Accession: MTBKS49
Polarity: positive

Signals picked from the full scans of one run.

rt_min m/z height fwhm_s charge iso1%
2.24 645.138 5.7e1 4 - -
2.25 297.524 4.6e1 4 - -
2.26 594.054 6.9e1 5 - -
2.26 325.142 4.1e1 3 - -
2.27 178.128 6.5e1 5 - -
2.27 342.060 5.6e1 3 - -
2.29 403.021 9.9e1 5 - -
2.29 249.985 6.9e1 6 - -
2.29 502.075 5.8e1 4 - -
2.30 229.999 6.2e1 2 - -
2.30 139.043 4.3e1 3 - -
2.31 441.060 1.3e2 5 - -
2.31 177.055 7.3e1 7 - -
2.31 245.990 4.7e1 3 - -
2.31 393.047 4.1e1 4 - -
2.32 520.011 8.6e1 6 - -
2.32 322.214 8.5e1 4 - -
2.32 138.982 8.3e1 8 - -
2.32 131.012 6.2e1 7 - -
2.32 168.047 6.0e1 6 - -
2.32 180.021 5.3e1 6 - -
2.32 262.992 4.5e1 5 - -
2.33 224.078 2.0e2 3 - -
2.33 247.991 1.5e2 6 - -
2.33 386.131 1.5e2 3 1 18
2.33 206.068 1.4e2 4 - -
2.33 442.055 1.1e2 6 - -
2.33 129.038 9.2e1 6 - -
2.33 371.129 7.1e1 3 - -
2.33 101.043 7.1e1 5 - -
2.33 526.002 6.9e1 3 - -
2.33 271.076 6.9e1 6 - -
2.33 182.968 5.6e1 4 - -
2.33 148.062 5.0e1 8 - -
2.33 174.021 4.2e1 4 - -
2.33 174.096 1.4e2 3 - -
2.33 209.046 1.0e2 5 - -
2.33 180.067 6.3e1 4 - -
2.35 193.002 1.5e2 3 - -
2.35 164.073 7.3e1 4 - -
2.35 194.998 6.6e1 4 - -
2.35 189.993 6.2e1 3 - -
2.35 305.124 5.1e1 4 - -
2.35 192.065 4.5e1 3 - -
2.36 186.005 1.0e2 3 - -
2.36 321.098 7.8e1 4 - -
2.36 164.071 6.6e1 4 - -
2.37 182.964 6.8e1 16 - -
2.39 247.128 6.5e1 4 - -
2.39 177.057 4.5e1 17 - -
2.40 281.053 4.2e1 7 - -
2.43 831.117 5.8e1 3 - -
2.44 147.066 8.5e1 10 - -
2.44 519.978 8.1e1 4 - -
2.44 320.006 7.8e1 3 - -
2.44 833.127 4.6e1 3 - -
2.44 145.054 5.3e1 9 - -
2.45 321.995 4.1e1 5 - -
2.46 140.956 5.5e1 7 - -
2.49 121.085 1.4e2 4 - -
2.49 630.143 6.7e1 2 - -
2.49 369.108 1.4e2 7 1 29
2.49 524.984 1.1e2 10 - -
2.49 131.051 8.6e1 4 1 16
2.49 538.982 7.9e1 10 - -
2.49 236.135 5.8e1 4 - -
2.49 686.059 5.6e1 4 - -
2.49 463.962 4.7e1 4 - -
2.50 684.051 6.5e1 4 1 71
2.50 394.202 6.4e1 4 - -
2.50 178.052 5.9e1 5 - -
2.50 683.047 5.6e1 7 - -
2.50 197.047 5.6e1 4 - -
2.51 369.114 1.7e2 3 - -
2.51 523.981 1.2e2 8 - -
2.51 368.092 1.0e2 8 - -
2.51 291.113 7.9e1 6 1 28
2.51 320.000 7.8e1 4 - -
2.51 849.171 5.9e1 4 - -
2.51 178.048 5.9e1 3 - -
2.51 401.102 5.6e1 7 - -
2.51 513.982 5.6e1 7 - -
2.51 399.088 4.8e1 7 - -
2.51 237.035 4.7e1 9 - -
2.51 239.046 4.6e1 4 - -
2.52 534.967 1.5e2 10 - -
2.52 536.972 1.2e2 10 - -
2.52 205.045 5.1e1 9 - -
2.52 383.091 4.3e1 9 - -
2.53 142.992 7.0e1 17 - -
2.54 344.085 4.2e1 4 - -
2.55 434.859 5.1e1 6 - -
2.55 432.857 4.7e1 4 - -
2.56 358.090 9.3e1 4 - -
2.56 387.020 6.8e1 3 - -
2.57 435.024 1.2e2 4 - -
2.57 384.015 1.1e2 3 1 39
2.58 265.999 1.4e2 3 - -
2.58 169.052 9.1e1 2 - -
2.58 267.993 8.2e1 3 - -
2.58 380.024 4.3e1 3 - -
2.59 195.125 5.2e1 5 - -
2.60 161.064 2.0e2 3 - -
2.60 132.088 7.6e1 3 - -
2.60 130.968 4.8e1 17 - -
2.60 130.087 4.7e1 3 - -
2.60 217.107 4.7e1 4 - -
2.60 194.084 1.1e2 4 - -
2.62 140.995 1.2e2 17 - -
2.63 322.212 4.1e1 2 - -
2.64 154.969 8.1e1 55 - -
2.64 276.038 5.3e1 2 - -
2.65 202.115 7.5e1 4 - -
2.66 133.976 5.8e1 11 - -
2.66 271.075 1.1e2 3 - -
2.66 770.192 7.7e1 4 - -
2.66 147.941 6.2e1 14 - -
2.66 142.994 5.4e1 7 - -
2.67 158.963 1.5e2 16 1 10
2.67 149.935 4.9e1 25 - -
2.68 158.083 7.5e1 9 - -
2.69 279.136 4.1e1 4 - -
2.71 125.966 5.0e1 28 - -
2.71 133.978 4.9e1 6 - -
2.71 297.083 4.7e1 10 - -
2.72 114.959 5.6e1 5 - -
2.72 178.993 4.3e1 13 - -
2.73 137.966 5.6e1 16 - -
2.77 204.108 7.2e1 4 - -
2.77 540.020 2.1e2 5 - -
2.77 723.135 1.9e2 5 1 36
2.77 773.117 1.2e2 3 - -
2.77 770.116 9.9e1 3 - -
2.77 698.085 9.6e1 4 - -
2.77 575.026 8.2e1 5 - -
2.77 171.106 7.7e1 5 - -
2.77 774.095 6.7e1 3 - -
2.77 939.147 6.2e1 5 - -
2.77 364.976 5.4e1 5 - -
2.77 359.974 5.4e1 5 - -
2.77 367.976 5.2e1 4 - -
2.77 532.025 4.8e1 4 - -
2.78 170.100 2.2e2 3 - -
2.78 850.127 1.6e2 2 1 45
2.78 1019.127 1.5e2 3 1 39
2.78 171.108 1.1e2 3 - -
2.78 775.096 1.1e2 3 - -
2.78 156.087 7.2e1 3 - -
2.78 1552.155 7.0e1 3 - -
2.78 438.102 7.0e1 2 - -
2.78 776.088 6.7e1 3 - -
2.78 700.081 6.4e1 3 - -
2.78 1045.091 6.3e1 2 - -
2.78 298.008 6.1e1 5 - -
2.78 959.213 6.1e1 3 - -
2.78 1143.009 6.0e1 4 - -
2.78 480.107 6.0e1 3 - -
2.78 199.062 6.0e1 3 - -
2.78 362.974 5.8e1 4 - -
2.78 772.105 5.7e1 4 - -
2.78 373.972 5.5e1 5 - -
2.78 518.062 5.4e1 3 - -
2.78 122.097 4.5e1 3 - -
2.78 720.118 4.3e1 2 - -
2.78 1139.015 4.3e1 3 - -
2.78 776.569 4.3e1 2 - -
2.78 529.027 4.2e1 5 - -
2.78 228.534 4.1e1 4 - -
2.79 204.105 6.8e1 5 - -
2.79 748.078 6.6e1 4 - -
2.79 449.065 6.2e1 5 1 40
2.79 542.021 4.8e1 4 - -
2.79 422.133 4.3e1 5 - -
2.80 319.129 1.5e2 2 - -
2.80 836.117 1.2e2 3 - -
2.80 355.114 7.0e1 3 - -
2.80 670.116 4.3e1 4 - -
2.81 250.004 4.6e1 4 - -
2.84 140.953 7.2e1 36 - -
2.84 142.993 4.1e1 4 - -
2.85 353.075 1.3e2 3 - -
2.85 459.048 1.2e2 4 - -
2.85 135.102 9.4e1 3 - -
2.85 789.220 8.8e1 4 - -
2.85 355.076 7.3e1 2 - -
2.85 140.998 6.5e1 4 - -
2.85 147.936 6.4e1 19 - -
2.85 137.061 6.1e1 4 - -
2.85 303.160 4.4e1 3 - -
2.85 474.180 4.3e1 4 - -
2.86 141.962 1.1e2 4 1 18
2.86 314.181 8.6e1 4 - -
2.86 322.990 7.1e1 3 - -
2.86 350.069 6.9e1 2 - -
2.86 114.962 5.8e1 7 - -
2.87 191.025 6.8e1 3 - -
2.87 186.957 6.4e1 3 - -
2.87 111.020 4.3e1 3 - -
2.88 570.104 1.9e2 3 - -
2.88 145.956 1.0e2 11 - -
